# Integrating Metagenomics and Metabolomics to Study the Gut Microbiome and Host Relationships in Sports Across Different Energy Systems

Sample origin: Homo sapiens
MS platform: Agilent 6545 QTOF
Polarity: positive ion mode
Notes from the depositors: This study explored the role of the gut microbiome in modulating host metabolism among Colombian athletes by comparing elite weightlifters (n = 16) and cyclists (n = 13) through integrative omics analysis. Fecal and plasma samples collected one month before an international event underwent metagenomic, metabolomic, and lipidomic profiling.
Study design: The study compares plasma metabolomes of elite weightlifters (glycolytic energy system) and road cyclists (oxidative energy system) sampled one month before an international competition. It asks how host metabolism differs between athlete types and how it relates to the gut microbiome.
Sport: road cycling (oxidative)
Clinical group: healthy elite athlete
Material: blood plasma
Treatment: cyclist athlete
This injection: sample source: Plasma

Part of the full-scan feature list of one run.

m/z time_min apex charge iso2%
299.351 16.78 6.6e3 - -
751.565 16.78 4.5e3 - -
776.578 16.78 4.0e3 - -
665.500 16.78 3.7e3 - -
776.609 16.78 2.1e3 - -
829.606 16.78 2.1e3 - -
734.623 16.78 2.1e3 - -
135.117 16.78 1.7e3 - -
80.940 16.78 1.6e3 - -
107.086 16.78 1.6e3 - -
837.619 16.80 7.5e3 - -
821.625 16.80 7.5e3 - -
685.204 16.80 5.2e3 - -
789.563 16.80 3.8e3 - -
121.101 16.80 2.9e3 - -
687.201 16.80 2.5e3 - -
502.375 16.81 4.2e3 - -
567.421 16.81 3.8e3 - -
591.459 16.81 3.1e3 - -
848.650 16.81 2.1e3 - -
749.533 16.81 2.0e3 - -
993.752 16.81 1.6e3 - -
792.702 16.81 1.4e3 - -
496.421 16.83 5.2e3 1 -
624.594 16.83 4.1e3 - -
488.396 16.83 3.9e3 1 -
547.402 16.83 3.9e3 - -
327.254 16.83 3.2e3 - -
700.600 16.83 2.5e3 - -
501.379 16.83 2.1e3 - -
850.667 16.83 1.8e3 - -
503.408 16.83 1.6e3 - -
666.465 16.85 5.3e3 - -
858.652 16.85 3.4e3 - -
656.576 16.85 2.6e3 - -
543.431 16.85 2.0e3 - -
998.290 16.85 1.8e3 - -
764.595 16.86 4.6e3 - -
818.512 16.86 3.5e3 1 -
854.290 16.86 2.4e3 - -
338.393 16.86 2.1e3 - -
1046.796 16.86 2.0e3 - -
631.483 16.86 1.7e3 - -
840.593 16.86 1.5e3 - -
851.501 16.86 1.5e3 - -
814.627 16.88 9.1e3 1 -
619.491 16.88 5.1e3 1 -
298.380 16.88 2.5e3 - -
778.578 16.88 2.4e3 - -
283.264 16.88 2.3e3 - -
753.525 16.88 1.9e3 - -
587.457 16.88 1.8e3 - -
840.635 16.88 1.8e3 - -
339.367 16.88 1.6e3 - -
747.575 16.89 6.9e3 - -
637.501 16.89 4.7e3 - -
281.248 16.89 3.9e3 - -
573.450 16.89 2.1e3 - -
999.289 16.89 2.0e3 - -
844.622 16.89 1.9e3 - -
753.576 16.89 1.9e3 - -
607.392 16.91 5.4e3 - -
738.573 16.91 3.7e3 1 -
671.468 16.91 3.3e3 - -
797.657 16.91 2.7e3 - -
402.359 16.91 2.1e3 - -
767.698 16.91 2.0e3 - -
922.472 16.91 2.0e3 - -
802.625 16.91 1.7e3 - -
719.536 16.91 1.7e3 - -
826.561 16.91 1.6e3 - -
850.252 16.93 3.6e3 1 68
271.320 16.93 3.3e3 - -
588.520 16.93 2.8e3 - -
647.341 16.93 2.3e3 - -
256.301 16.93 1.8e3 - -
1047.797 16.93 1.5e3 - -
601.479 16.93 1.3e3 - -
840.486 16.94 4.9e3 - -
630.480 16.94 3.7e3 - -
549.401 16.94 2.3e3 - -
860.270 16.94 1.8e3 - -
723.546 16.94 1.7e3 - -
384.348 16.94 1.7e3 - -
401.342 16.96 8.1e3 - -
540.448 16.96 6.8e3 1 -
797.590 16.96 6.3e3 - -
305.304 16.96 5.5e3 - -
701.411 16.96 5.0e3 1 -
902.462 16.96 3.8e3 - -
434.361 16.96 3.5e3 - -
507.427 16.96 3.4e3 - -
545.401 16.96 2.2e3 - -
587.449 16.96 2.0e3 - -
721.503 16.96 2.0e3 - -
749.539 16.96 1.8e3 - -
974.481 16.96 1.8e3 - -
853.958 16.96 1.7e3 - -
858.496 16.98 8.8e3 - -
726.571 16.98 7.5e3 - -
463.400 16.98 6.3e3 - -
312.327 16.98 4.2e3 - -
723.511 16.98 3.7e3 - -
804.606 16.98 3.1e3 1 -
694.497 16.98 3.1e3 - -
608.394 16.98 3.0e3 - -
548.468 16.98 2.1e3 - -
545.408 16.98 2.0e3 - -
1000.289 16.98 1.8e3 - -
824.939 16.98 1.8e3 - -
177.112 16.98 1.6e3 - -
436.401 16.99 8.6e3 - -
615.459 16.99 7.0e3 1 -
98.984 16.99 6.7e3 - -
593.477 16.99 6.5e3 1 -
757.619 16.99 6.2e3 - -
547.436 16.99 5.1e3 - -
569.419 16.99 5.1e3 - -
576.470 16.99 2.5e3 - -
212.237 16.99 2.4e3 - -
435.362 16.99 2.2e3 - -
887.528 16.99 1.6e3 - -
924.482 16.99 1.6e3 - -
867.504 16.99 1.5e3 - -
456.348 17.01 8.2e3 - -
586.452 17.01 5.4e3 - -
89.060 17.01 4.3e3 - -
457.350 17.01 4.1e3 - -
688.502 17.01 3.7e3 - -
694.547 17.01 3.0e3 - -
149.059 17.01 3.0e3 - -
903.465 17.01 2.9e3 - -
416.389 17.01 2.8e3 - -
888.487 17.01 2.5e3 - -
195.123 17.01 2.5e3 - -
883.639 17.01 2.0e3 - -
736.574 17.01 1.9e3 - -
933.512 17.01 1.8e3 - -
809.743 17.01 1.4e3 - -
584.474 17.03 6.2e3 1 -
541.367 17.03 3.8e3 - -
898.461 17.03 3.0e3 - -
890.497 17.03 2.1e3 1 -
163.112 17.03 2.1e3 - -
1075.306 17.03 1.7e3 - -
862.628 17.04 6.0e3 1 -
177.055 17.04 5.8e3 - -
549.410 17.04 5.4e3 - -
431.352 17.04 4.7e3 - -
107.049 17.04 3.7e3 - -
696.617 17.04 2.8e3 - -
868.965 17.04 2.7e3 - -
884.608 17.04 2.6e3 - -
489.056 17.04 2.3e3 - -
458.349 17.04 2.2e3 - -
525.395 17.04 2.0e3 - -
631.484 17.04 2.0e3 - -
355.106 17.04 1.9e3 - -
879.476 17.04 1.5e3 - -
429.373 17.06 4.1e3 - -
559.473 17.06 3.8e3 - -
102.092 17.06 3.5e3 - -
521.484 17.06 3.0e3 - -
279.093 17.06 2.7e3 - -
391.357 17.06 2.5e3 - -
769.718 17.06 1.9e3 - -
304.334 17.06 1.8e3 - -
633.452 17.08 3.0e3 - -
428.366 17.08 2.6e3 - -
842.494 17.08 1.8e3 - -
631.164 17.11 7.7e3 - -
605.236 17.11 7.6e3 1 -
1070.718 17.11 7.0e3 - -
1068.701 17.11 6.9e3 1 -
667.186 17.11 6.2e3 - -
255.113 17.11 6.0e3 - -
619.196 17.11 5.3e3 - -
242.104 17.11 5.0e3 - -
253.097 17.11 4.8e3 - -
227.118 17.11 4.2e3 - -
271.145 17.11 4.0e3 - -
285.121 17.11 3.9e3 - -
623.227 17.11 3.9e3 - -
637.159 17.11 3.8e3 - -
599.250 17.11 3.7e3 - -
1065.676 17.11 3.3e3 - -
225.102 17.11 2.8e3 - -
642.155 17.11 2.5e3 - -
129.018 17.11 2.4e3 - -
628.501 17.13 4.5e3 - -
498.401 17.13 4.0e3 - -
415.037 17.13 2.4e3 - -
719.538 17.13 1.9e3 - -
135.117 17.13 1.6e3 - -
672.526 17.14 5.3e3 - -
383.331 17.14 2.7e3 - -
511.396 17.14 2.7e3 - -
754.582 17.14 2.7e3 - -
553.483 17.16 6.8e3 1 -
462.416 17.16 6.7e3 - -
